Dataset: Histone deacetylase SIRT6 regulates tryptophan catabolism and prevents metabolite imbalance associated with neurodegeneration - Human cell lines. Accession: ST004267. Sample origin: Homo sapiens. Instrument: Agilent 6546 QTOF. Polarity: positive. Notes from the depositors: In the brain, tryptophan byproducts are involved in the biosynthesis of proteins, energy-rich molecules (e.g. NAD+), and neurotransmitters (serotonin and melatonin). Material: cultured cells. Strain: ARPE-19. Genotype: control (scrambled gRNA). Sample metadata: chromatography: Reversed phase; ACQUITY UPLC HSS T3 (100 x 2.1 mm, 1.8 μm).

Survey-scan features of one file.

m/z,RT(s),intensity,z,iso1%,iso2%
698.464,493,2.4e4,-,-,-
873.244,493,2.4e4,-,-,-
776.699,493,2.3e4,-,-,-
776.329,493,2.1e4,3,77,-
722.755,493,2.1e4,-,-,-
748.103,493,2.1e4,2,100,-
953.310,493,2.0e4,-,-,-
722.376,493,1.9e4,-,-,-
954.080,493,1.9e4,-,-,-
954.125,493,1.7e4,-,-,-
805.802,495,1.3e5,1,21,-
910.776,495,1.3e5,-,-,-
837.914,495,1.2e5,-,-,-
838.075,495,1.2e5,1,20,-
910.732,495,1.1e5,1,35,-
910.819,495,1.1e5,1,34,15
776.069,495,1.1e5,-,-,-
952.175,495,1.1e5,1,29,16
872.952,495,1.1e5,-,-,-
838.155,495,1.0e5,1,18,-
952.129,495,1.0e5,-,-,-
910.906,495,9.2e4,1,30,-
872.785,495,9.2e4,1,44,-
748.282,495,8.3e4,-,-,-
952.265,495,7.9e4,1,32,20
775.884,495,7.8e4,1,32,-
952.038,495,7.8e4,-,-,-
910.643,495,7.8e4,1,43,-
837.834,495,7.3e4,1,57,32
997.372,495,6.6e4,-,-,-
951.992,495,6.4e4,-,-,-
748.461,495,6.4e4,-,-,-
775.847,495,6.4e4,3,98,-
722.548,495,5.3e4,-,-,-
873.119,495,5.3e4,-,-,-
722.514,495,5.0e4,-,-,-
952.356,495,4.9e4,1,39,-
951.946,495,4.8e4,2,62,-
748.532,495,3.6e4,-,-,-
776.847,495,3.0e4,-,-,-
749.174,495,2.6e4,-,-,-
806.149,495,2.6e4,-,-,-
998.561,495,2.4e4,-,-,-
749.139,495,2.1e4,-,-,-
807.416,495,1.8e4,-,-,-
839.592,495,1.7e4,-,-,-
837.954,496,1.2e5,-,-,-
805.880,496,1.2e5,-,-,-
872.911,496,1.1e5,-,-,-
837.874,496,1.0e5,1,47,-
910.863,496,9.6e4,-,-,-
872.743,496,8.0e4,3,92,-
805.995,496,7.7e4,-,-,-
952.220,496,7.7e4,-,-,-
748.389,496,7.7e4,-,-,-
805.649,496,7.1e4,1,58,-
722.617,496,4.4e4,-,-,-
748.497,496,4.4e4,-,-,-
775.810,496,4.1e4,3,200,-
837.754,496,3.5e4,-,-,-
838.754,496,3.2e4,1,76,-
748.568,496,3.2e4,-,-,-
722.686,496,3.2e4,-,-,-
698.531,496,2.6e4,-,-,-
698.497,496,2.6e4,-,-,-
776.735,496,2.5e4,-,-,-
698.430,496,2.2e4,-,-,-
722.789,496,1.9e4,-,-,-
864.320,496,1.8e4,-,-,-
805.956,497,9.8e4,-,-,-
805.687,497,9.2e4,1,43,-
748.317,497,8.5e4,-,-,-
873.746,497,4.4e4,-,-,-
722.479,497,4.0e4,-,-,-
805.572,497,3.4e4,-,-,-
806.763,497,2.9e4,-,-,-
873.660,497,2.8e4,-,-,-
998.610,497,2.8e4,-,-,-
872.617,497,2.4e4,-,-,-
869.317,497,1.7e4,-,-,-
186.112,498,4.2e4,-,-,-
761.532,498,1.9e4,-,-,-
839.713,498,1.8e4,-,-,-
873.202,500,2.6e4,-,-,-
133.105,500,2.3e4,-,-,-
642.188,501,1.5e5,1,34,-
160.042,501,4.2e4,-,-,-
396.153,501,1.9e4,-,-,-
198.127,502,1.3e5,-,-,-
272.185,502,7.4e4,-,-,-
374.170,502,4.3e4,-,-,-
162.112,502,3.3e4,-,-,-
301.975,502,1.7e4,-,-,-
185.115,503,2.9e4,-,-,-
452.165,503,1.8e4,-,-,-
165.088,505,4.8e4,-,-,-
143.106,505,4.5e4,-,-,-
150.128,505,4.1e4,-,-,-
182.985,505,2.5e4,-,-,-
116.107,506,8.7e4,-,-,-
273.167,507,9.3e4,-,-,-
481.174,507,6.7e4,-,-,-
239.236,507,2.1e4,-,-,-
251.185,507,1.8e4,-,-,-
86.096,508,2.3e4,-,-,-
167.012,510,2.9e4,-,-,-
126.022,510,2.0e4,-,-,-
104.107,510,2.0e4,-,-,-
102.055,510,1.7e4,-,-,-
870.893,510,1.7e4,-,-,-
515.168,511,7.2e4,1,24,-
868.240,511,3.2e4,3,96,-
868.074,511,2.2e4,3,155,-
125.986,511,2.1e4,-,-,-
607.921,511,1.9e4,-,-,-
206.055,511,1.8e4,-,-,-
90.976,512,7.6e4,-,-,-
208.096,512,6.9e4,-,-,-
156.042,512,5.0e4,-,-,-
80.948,512,3.9e4,-,-,-
138.054,513,3.7e4,-,-,-
72.081,513,2.0e4,-,-,-
172.042,515,5.3e4,-,-,-
448.187,516,9.8e4,-,-,-
353.090,516,4.3e4,-,-,-
229.141,516,3.6e4,-,-,-
361.082,516,2.0e4,-,-,-
377.045,517,1.3e5,1,25,-
159.138,517,1.2e5,-,-,-
260.089,517,7.7e4,-,-,-
655.200,517,7.0e4,-,-,-
399.026,517,4.7e4,-,-,-
285.130,517,4.2e4,-,-,-
430.200,517,3.6e4,-,-,-
319.072,517,2.4e4,-,-,-
241.104,518,4.2e4,-,-,-
173.117,518,3.8e4,-,-,-
393.018,518,3.5e4,-,-,-
224.125,518,2.3e4,-,-,-
852.157,518,2.0e4,-,-,-
887.621,518,1.8e4,-,-,-
246.021,518,1.8e4,-,-,-
887.661,518,1.8e4,-,-,-
819.457,518,1.7e4,-,-,-
683.216,520,1.5e5,1,39,-
661.235,520,8.4e4,-,-,-
464.238,520,4.7e4,-,-,-
819.420,520,1.9e4,-,-,-
751.135,520,1.8e4,-,-,-
160.042,521,6.8e4,-,-,-
210.112,521,4.9e4,-,-,-
373.061,521,4.4e4,-,-,-
913.022,521,3.4e4,-,-,-
258.110,521,3.2e4,-,-,-
216.548,521,2.6e4,-,-,-
457.015,521,2.4e4,-,-,-
357.087,522,1.0e5,-,-,-
384.235,522,8.6e4,-,-,-
397.080,522,7.2e4,1,20,-
749.187,522,3.6e4,1,36,-
771.169,522,1.9e4,-,-,-
362.253,523,5.1e4,-,-,-
413.053,523,1.8e4,-,-,-
151.035,525,1.9e4,-,-,-
83.060,525,1.8e4,-,-,-
997.327,525,1.8e4,-,-,-
274.201,526,1.2e5,-,-,-
193.083,526,4.9e4,-,-,-
171.101,526,3.1e4,-,-,-
352.132,526,2.6e4,-,-,-
267.156,526,2.4e4,-,-,-
188.128,526,1.9e4,-,-,-
277.118,527,1.0e5,-,-,-
332.242,527,6.8e4,-,-,-
397.105,527,4.0e4,-,-,-
299.109,530,7.0e4,-,-,-
942.329,530,2.6e4,-,-,-
987.257,530,2.4e4,-,-,-
863.226,530,1.8e4,-,-,-
941.337,531,6.8e4,-,-,-
986.067,531,6.1e4,1,36,-
941.382,531,5.9e4,-,-,-
941.201,531,4.6e4,1,60,33
900.627,531,3.9e4,-,-,-
986.353,531,3.8e4,-,-,-
900.323,531,3.5e4,-,-,-
941.611,531,3.2e4,2,70,-
863.102,531,3.0e4,-,-,-
873.198,531,2.7e4,-,-,-
900.715,531,2.7e4,-,-,-
942.427,531,2.4e4,1,63,-
895.143,531,2.2e4,-,-,-
873.121,531,2.2e4,-,-,-
942.518,531,2.2e4,-,-,-
987.019,531,1.9e4,1,60,-
795.820,531,1.8e4,-,-,-
813.905,531,1.8e4,-,-,-
967.535,531,1.7e4,-,-,-
873.415,531,1.7e4,3,160,-
174.185,532,9.9e4,-,-,-
985.971,532,4.5e4,3,103,-
900.584,532,4.2e4,1,36,-
862.935,532,3.0e4,-,-,-
985.875,532,2.5e4,3,238,-
942.154,532,2.5e4,-,-,-
832.745,532,2.4e4,-,-,-
852.477,532,2.3e4,-,-,-
813.814,532,2.3e4,-,-,-
873.270,532,2.2e4,-,-,-
778.514,532,2.2e4,-,-,-
778.457,532,2.0e4,-,-,-
852.617,532,2.0e4,-,-,-
873.389,532,1.7e4,-,-,-
986.163,533,5.9e4,1,38,-
941.474,533,5.5e4,-,-,-
941.246,533,5.4e4,1,57,-
900.279,533,2.9e4,-,-,-
862.894,533,2.8e4,-,-,-
273.167,533,2.6e4,-,-,-
986.497,533,2.1e4,1,72,-
941.701,533,1.9e4,2,144,-
918.049,533,1.8e4,-,-,-
832.638,533,1.8e4,-,-,-
942.746,533,1.8e4,-,-,-
942.790,533,1.7e4,-,-,-
828.458,533,1.7e4,-,-,-
339.100,535,1.3e5,-,-,-
450.226,535,2.7e4,-,-,-
795.755,535,2.3e4,-,-,-
79.990,535,1.8e4,-,-,-
862.808,535,1.8e4,-,-,-
795.807,535,1.8e4,-,-,-
986.114,536,6.6e4,1,37,-
900.410,536,5.0e4,1,32,-
985.925,536,4.5e4,3,140,-
941.564,536,4.2e4,1,46,38
156.042,536,3.9e4,-,-,-
158.961,536,3.2e4,-,-,-
941.156,536,3.0e4,2,85,-
900.759,536,2.1e4,-,-,-
918.059,536,2.0e4,-,-,-
987.302,536,1.9e4,-,-,-
994.429,536,1.9e4,-,-,-
941.747,536,1.8e4,-,-,-
967.645,536,1.7e4,-,-,-
866.322,536,1.7e4,-,-,-
262.237,537,1.3e5,-,-,-
941.291,537,5.8e4,-,-,-
941.519,537,4.5e4,-,-,-
900.367,537,4.1e4,-,-,-
863.059,537,3.4e4,-,-,-
900.671,537,3.3e4,-,-,-
942.380,537,2.7e4,1,56,-
862.852,537,2.6e4,3,87,-
101.071,537,2.0e4,-,-,-
873.750,537,1.8e4,-,-,-
967.614,537,1.7e4,-,-,-
900.541,538,5.1e4,1,28,-
900.453,538,5.1e4,1,37,-
900.497,538,5.0e4,1,36,-
862.977,538,3.3e4,-,-,-
942.337,538,2.6e4,1,67,-
987.208,538,2.4e4,1,71,-
813.858,538,2.2e4,-,-,-
941.109,538,2.0e4,-,-,-
828.537,538,1.8e4,-,-,-
828.417,538,1.7e4,-,-,-
208.190,540,8.2e4,-,-,-
941.428,540,6.0e4,-,-,-
863.018,540,3.6e4,-,-,-
986.447,540,2.6e4,-,-,-
863.144,540,2.5e4,-,-,-
852.533,540,2.4e4,-,-,-
942.064,540,2.1e4,2,95,-
942.611,540,2.0e4,-,-,-
942.657,540,2.0e4,-,-,-
828.579,540,1.9e4,-,-,-
146.980,540,1.9e4,-,-,-
941.063,540,1.7e4,-,-,-
373.061,541,1.2e5,-,-,-
176.070,541,1.1e5,-,-,-
234.206,541,9.7e4,-,-,-
986.018,541,5.4e4,-,-,-
286.201,541,4.5e4,-,-,-
330.227,541,3.8e4,-,-,-
986.400,541,3.5e4,-,-,-
795.792,541,2.3e4,-,-,-
832.713,541,2.2e4,-,-,-
900.236,541,2.1e4,-,-,-
895.102,541,2.1e4,-,-,-
942.088,541,2.0e4,-,-,-
795.842,541,1.9e4,-,-,-
813.873,541,1.8e4,-,-,-
942.708,541,1.7e4,-,-,-
994.549,541,1.7e4,-,-,-
813.840,542,2.5e4,-,-,-
852.550,542,2.3e4,-,-,-
942.473,542,2.3e4,-,-,-
832.724,542,2.2e4,-,-,-
918.074,542,2.1e4,-,-,-
918.107,542,2.1e4,-,-,-
895.009,542,2.1e4,-,-,-
895.043,542,1.9e4,-,-,-
917.997,542,1.9e4,-,-,-
813.907,542,1.8e4,-,-,-
761.912,542,1.7e4,-,-,-
171.101,543,6.2e4,-,-,-
942.290,543,3.4e4,-,-,-
852.590,543,2.3e4,-,-,-
852.565,543,2.2e4,-,-,-
895.159,543,2.1e4,-,-,-
873.438,543,1.8e4,-,-,-
918.093,543,1.8e4,-,-,-
852.659,543,1.7e4,-,-,-
778.434,543,1.7e4,-,-,-
257.136,545,3.3e4,-,-,-
261.087,545,1.9e4,-,-,-
987.402,545,1.8e4,-,-,-
997.226,545,1.7e4,-,-,-
840.400,546,3.2e4,-,-,-
993.761,546,2.8e4,1,62,-
993.995,546,2.6e4,2,61,-
993.879,546,2.5e4,1,93,-
937.499,546,2.4e4,-,-,-
995.054,546,2.3e4,-,-,-
935.446,546,2.0e4,3,107,-
942.182,546,2.0e4,-,-,-
832.791,546,2.0e4,-,-,-
932.824,546,1.9e4,-,-,-
987.529,546,1.9e4,-,-,-
996.407,546,1.9e4,-,-,-
331.208,546,1.8e4,-,-,-
933.611,547,1.6e5,3,92,-
990.058,547,1.4e5,1,59,29
934.001,547,1.3e5,1,75,29
988.352,547,1.2e5,1,19,36
989.001,547,1.2e5,-,-,-
990.117,547,1.2e5,1,76,27
933.556,547,1.2e5,3,164,-
990.175,547,1.1e5,1,88,40
884.685,547,1.0e5,1,30,-
884.632,547,1.0e5,-,-,-
934.057,547,9.9e4,1,92,43
989.060,547,9.8e4,-,-,-
884.738,547,9.7e4,1,44,-
934.944,547,9.1e4,1,40,-
991.237,547,9.1e4,1,45,25
884.580,547,8.9e4,-,-,-
935.112,547,8.9e4,1,59,25
934.888,547,8.8e4,1,30,20
884.791,547,8.4e4,1,48,-
990.235,547,8.0e4,-,-,-
933.500,547,7.7e4,3,270,-
884.527,547,7.6e4,-,-,-
989.118,547,7.4e4,-,-,-
884.843,547,7.3e4,1,47,28
988.294,547,7.3e4,1,37,103
934.832,547,7.3e4,3,100,-
934.113,547,7.0e4,-,-,-
935.222,547,6.2e4,1,78,39
884.474,547,5.9e4,-,-,-
936.276,547,5.0e4,1,50,-
991.468,547,4.8e4,1,88,61
935.278,547,4.7e4,-,-,-
885.001,547,4.6e4,1,65,46
992.642,547,4.6e4,1,64,59
989.177,547,4.5e4,-,-,-
840.501,547,4.5e4,-,-,-
991.525,547,4.4e4,1,96,71
992.584,547,4.3e4,1,64,51
935.332,547,3.8e4,2,75,-
989.234,547,3.7e4,-,-,-
991.585,547,3.6e4,-,-,-
988.235,547,3.6e4,-,-,-
993.700,547,3.4e4,1,51,-
840.601,547,3.3e4,-,-,-
992.700,547,3.3e4,-,-,-
840.452,547,3.2e4,-,-,-
885.054,547,3.0e4,1,80,-
937.387,547,3.0e4,-,-,-
840.651,547,2.9e4,-,-,-
993.819,547,2.9e4,1,66,-
934.333,547,2.8e4,3,96,-
937.331,547,2.7e4,-,-,-
935.388,547,2.6e4,2,102,-
991.500,547,2.2e4,2,124,-
886.105,547,2.2e4,1,87,-
840.703,547,2.1e4,-,-,-
933.388,547,2.1e4,-,-,-
987.705,547,1.9e4,-,-,-
884.368,547,1.9e4,-,-,-
987.823,547,1.9e4,-,-,-
987.938,547,1.9e4,-,-,-
994.054,547,1.8e4,-,-,-
936.554,547,1.8e4,3,95,-
795.774,547,1.8e4,-,-,-
938.608,547,1.8e4,-,-,-
942.170,547,1.8e4,-,-,-
886.159,547,1.8e4,-,-,-
988.113,547,1.7e4,-,-,-
